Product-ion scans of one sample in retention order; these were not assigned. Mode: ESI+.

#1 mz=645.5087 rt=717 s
108.082	154
110.062	203
111.103	136
124.092	128
133.083	136
137.131	128
158.962	128
216.925	125
264.267	188
282.276	119
442.275	123
467.375	156
536.574	130
585.487	285
586.490	227
642.516	169
643.548	169
645.509	999

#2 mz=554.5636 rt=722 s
133.083	138
164.952	120
209.026	128
215.108	138
230.201	120
234.148	118
252.269	201
263.124	146
264.266	775
265.275	169
266.283	228
270.281	130
282.281	187
282.319	179
286.311	203
441.175	134
552.606	554
554.563	999

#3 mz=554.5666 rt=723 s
109.103	134
188.117	118
205.036	120
226.957	118
229.237	150
250.245	114
252.264	254
256.265	124
258.287	142
264.268	518
270.302	118
283.281	184
284.904	114
299.073	162
311.296	186
390.338	116
552.604	154
554.562	999

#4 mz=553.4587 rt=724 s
125.133	388
208.070	278
231.097	497
251.265	301
264.265	630
266.284	319
270.315	329
282.278	689
282.314	283
283.334	315
299.360	351
495.572	342
504.543	292
550.622	753
551.365	356
551.594	365
551.636	474
553.456	999

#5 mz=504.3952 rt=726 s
103.029	643
107.088	673
109.104	999
121.097	693
135.115	765
141.164	673
149.133	836
161.131	938
163.035	653
163.146	785
173.017	602
173.131	938
177.022	795
177.166	602
304.264	948
455.257	632
458.325	653
504.399	724

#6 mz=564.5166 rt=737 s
133.106	122
148.927	122
219.206	124
253.289	120
264.268	529
282.274	184
298.271	118
299.310	186
308.293	182
310.972	184
325.321	256
452.490	258
473.463	138
475.329	118
500.474	128
520.588	244
562.535	282
564.518	999

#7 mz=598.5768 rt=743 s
124.093	111
130.162	88
166.093	84
216.927	85
226.953	84
278.282	91
283.286	92
287.153	89
297.180	87
300.186	85
310.303	97
311.221	101
311.295	999
312.295	431
322.320	97
363.224	82
492.537	88
598.580	92

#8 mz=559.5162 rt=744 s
134.020	95
149.129	90
165.014	97
190.161	92
193.007	101
218.915	92
263.163	93
277.178	155
279.188	90
282.277	374
288.938	101
299.309	196
308.292	257
325.316	215
375.152	106
502.508	109
557.589	184
559.515	999

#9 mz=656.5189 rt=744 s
134.025	146
134.995	177
144.106	161
177.056	156
198.852	151
224.244	146
300.989	166
315.013	159
327.181	149
340.228	151
361.162	151
379.237	151
517.539	149
588.530	999
589.535	626
590.544	300
599.492	187
654.380	184

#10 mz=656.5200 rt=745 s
115.041	175
120.988	222
135.002	149
149.029	170
161.125	167
248.973	149
277.288	149
303.148	152
336.877	170
403.191	154
585.547	162
587.977	186
588.534	999
589.534	612
599.501	201
599.582	209
654.593	188
654.671	149

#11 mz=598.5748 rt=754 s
111.120	147
122.081	83
161.117	93
176.063	78
177.003	86
208.153	89
218.919	95
226.048	79
226.953	83
235.171	91
311.293	999
312.295	327
459.504	83
492.558	83
494.574	79
511.383	93
551.554	85
596.587	140

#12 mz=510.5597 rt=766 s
135.005	114
174.994	108
190.090	104
248.917	118
254.283	272
258.282	168
267.115	118
268.299	200
270.315	110
282.311	170
287.173	114
287.308	106
469.373	129
492.545	125
508.354	165
508.579	999
508.659	127
510.560	985

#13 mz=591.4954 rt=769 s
139.147	129
147.080	153
211.895	144
213.110	144
259.118	122
262.254	165
295.288	144
307.310	199
308.296	999
309.296	232
310.338	180
311.333	144
325.321	546
326.323	417
361.173	139
571.574	132
588.549	235
591.495	611

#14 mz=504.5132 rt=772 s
111.086	62
146.105	76
162.057	68
225.120	66
254.280	87
256.253	82
256.275	66
289.134	97
294.212	85
303.193	75
304.205	63
369.204	89
378.157	84
457.364	76
459.402	76
501.524	78
502.526	89
504.509	999

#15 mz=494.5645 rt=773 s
121.062	46
125.136	78
157.130	44
176.065	53
200.076	47
206.088	66
214.994	43
242.286	51
252.126	46
254.280	44
281.135	46
301.203	56
304.191	47
313.209	47
369.089	45
457.317	52
478.559	47
494.565	999

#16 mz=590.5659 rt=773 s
124.088	131
159.055	137
177.112	129
203.060	131
216.923	125
306.282	144
307.308	212
308.292	999
309.299	196
310.323	129
318.320	181
319.268	131
325.322	539
326.330	414
340.187	119
547.356	123
587.570	221
590.564	520

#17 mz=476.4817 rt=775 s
95.080	108
111.049	138
124.086	106
135.004	95
148.084	136
148.978	95
158.965	106
174.991	99
177.014	95
177.167	115
191.147	123
206.892	123
216.919	100
279.158	97
312.341	115
428.278	110
443.388	121
476.481	999

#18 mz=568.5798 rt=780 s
133.025	249
189.028	222
206.901	269
222.948	206
226.950	355
232.999	206
264.264	528
282.274	266
282.314	289
283.171	222
296.333	246
365.237	226
435.336	216
565.369	256
565.416	236
565.599	232
566.618	448
568.581	999

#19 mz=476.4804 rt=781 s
97.118	77
163.073	103
207.142	73
216.919	113
217.042	75
231.094	94
232.993	99
271.116	74
271.987	92
285.135	78
312.321	96
343.220	77
349.244	105
350.690	75
363.181	79
408.279	79
474.368	87
476.479	999

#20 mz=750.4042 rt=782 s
134.096	119
164.007	115
184.070	172
185.072	102
189.159	93
259.278	93
291.229	97
343.226	96
433.398	101
522.600	133
606.562	120
618.490	97
684.587	114
709.378	999
710.382	460
711.379	268
712.378	333
747.512	167

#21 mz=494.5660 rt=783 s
124.090	179
125.078	98
130.157	100
132.988	107
135.000	115
138.915	98
163.000	110
232.075	91
237.074	95
283.011	127
290.044	91
299.164	108
334.339	98
357.143	127
359.114	108
362.100	95
448.316	93
494.566	999

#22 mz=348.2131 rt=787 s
101.063	81
148.084	252
149.086	70
165.116	84
190.109	76
206.139	130
207.122	103
221.109	74
230.138	999
231.136	132
232.160	68
248.149	227
249.105	68
273.166	70
283.165	77
290.152	115
307.100	75
333.158	75

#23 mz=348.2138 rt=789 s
124.087	81
147.003	55
148.086	480
149.091	110
165.113	133
170.970	56
189.110	98
191.091	88
192.074	55
206.140	166
207.139	63
230.139	999
231.139	115
248.151	190
250.164	57
267.125	57
291.149	56
292.126	74

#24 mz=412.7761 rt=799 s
129.019	148
175.112	150
184.073	148
197.191	158
286.974	156
306.233	146
319.195	572
320.194	154
326.832	183
337.203	999
338.203	169
339.216	589
341.236	248
345.204	289
349.244	156
355.211	175
359.255	189
367.872	162

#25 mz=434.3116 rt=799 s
184.072	244
232.920	258
251.126	210
252.153	242
262.119	239
264.266	333
265.276	220
311.968	210
321.209	271
339.217	999
340.221	193
352.992	191
357.230	250
413.303	400
413.805	352
422.817	277
425.302	475
434.315	199

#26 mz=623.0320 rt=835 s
142.936	130
232.135	153
262.895	132
309.061	132
351.953	262
374.055	123
378.815	130
380.953	128
413.976	125
415.976	130
477.999	281
478.989	137
499.096	123
503.922	137
540.003	959
541.021	190
620.321	146
623.033	999

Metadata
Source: Homo sapiens
Instrument: maXis
Material: cystic fibrosis sputum
Clinical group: cystic fibrosis
Treatment: culture in medium at set pH
Dose: pH 6.5
Project: WinCF pH Experiment Dec 2015
Tags: Cystic Fibrosis
